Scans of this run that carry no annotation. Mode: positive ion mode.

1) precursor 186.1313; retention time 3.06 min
peak_mz, RA
78.0049, 0.085
89.0392, 0.083
93.0358, 0.238
98.9844, 0.075
99.0623, 0.070
100.9533, 0.065
107.0545, 0.128
127.0949, 0.348
128.0950, 0.163
144.9928, 0.080
145.1042, 0.175
146.1095, 0.105
161.9662, 0.070
163.0031, 0.261
163.1135, 1.000
181.1284, 0.170
182.1247, 0.090
183.1240, 0.095

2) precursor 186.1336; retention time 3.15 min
peak_mz, RA
75.0781, 0.066
86.0445, 0.051
89.0409, 0.094
115.9648, 0.081
127.0937, 0.104
128.0965, 0.051
145.1057, 0.382
163.0026, 0.224
163.1175, 1.000
164.0102, 0.083
165.1109, 0.070
165.9828, 0.055
167.1127, 0.077
181.1061, 0.085
181.1258, 0.188
182.1118, 0.070
183.1239, 0.102
186.1343, 0.181

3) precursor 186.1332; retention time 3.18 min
peak_mz, RA
89.0385, 0.215
117.0714, 0.059
127.0947, 0.295
144.9897, 0.068
145.1040, 0.426
149.0664, 0.077
163.0109, 0.095
163.1160, 1.000
164.1220, 0.079
169.0890, 0.054
179.9922, 0.113
181.0161, 0.100
181.1262, 0.274
186.1304, 0.401

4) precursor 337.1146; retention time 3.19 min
peak_mz, RA
167.0602, 0.811
189.0641, 0.946
214.9177, 1.000
214.9763, 0.730
219.0735, 1.000
244.8698, 0.514
267.9976, 0.676
276.1686, 0.703
276.8889, 0.622
309.1123, 0.594
318.2214, 0.946
335.1545, 0.459

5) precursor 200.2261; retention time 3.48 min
peak_mz, RA
117.9504, 1.000
128.9533, 0.922
132.0629, 0.647
149.0560, 0.510
155.1039, 0.412
158.9691, 0.431
160.9635, 0.373
160.9785, 0.628
176.9773, 0.628
182.9657, 0.412
183.0352, 0.373
195.0131, 0.510

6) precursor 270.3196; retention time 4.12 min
peak_mz, RA
83.0236, 0.072
165.1283, 0.052
185.2127, 0.037
186.2234, 0.129
200.1140, 0.051
246.0997, 0.058
270.3176, 1.000

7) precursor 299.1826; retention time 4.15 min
peak_mz, RA
90.9760, 0.089
99.9862, 0.062
196.7951, 0.050
229.1024, 0.065
240.2574, 0.041
248.9279, 0.060
253.1627, 0.084
253.1852, 0.103
258.8333, 0.074
279.2392, 0.081
299.1852, 1.000

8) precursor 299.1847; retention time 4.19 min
peak_mz, RA
125.1401, 0.078
188.9144, 0.070
196.9047, 0.072
238.9558, 0.070
239.1675, 0.048
250.1281, 0.109
253.1750, 0.117
299.1857, 1.000

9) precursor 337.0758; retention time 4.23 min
peak_mz, RA
82.9433, 0.084
90.9764, 0.034
149.0609, 0.105
167.1527, 0.073
212.0373, 0.079
223.1340, 0.052
237.9331, 0.049
277.2206, 0.084
295.9830, 0.054
302.0579, 0.041
335.3102, 0.082
337.0764, 1.000

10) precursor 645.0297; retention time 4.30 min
peak_mz, RA
123.0138, 0.900
184.9079, 0.420
236.8247, 0.640
238.9295, 0.580
253.9713, 0.680
361.7868, 0.540
374.8796, 0.380
403.7176, 0.480
404.7314, 0.640
451.8531, 1.000
474.1465, 0.420
492.0170, 0.680
493.9790, 0.700
526.0309, 0.460
575.6647, 0.740
641.2612, 0.560
641.3303, 0.520
643.2573, 0.460

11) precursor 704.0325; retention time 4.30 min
peak_mz, RA
83.0200, 0.107
333.8618, 0.046
498.7702, 0.060
598.7638, 0.045
644.0095, 1.000
645.0099, 0.149
646.0090, 0.057
664.9819, 0.042

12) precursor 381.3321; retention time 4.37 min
peak_mz, RA
82.9433, 0.078
106.8970, 0.117
194.9919, 0.186
231.1376, 0.104
262.8979, 0.052
285.2172, 0.098
315.1334, 0.068
363.3123, 0.059
381.3316, 1.000

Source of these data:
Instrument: maXis
Run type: blank
Data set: DrugMetabolism
Accession: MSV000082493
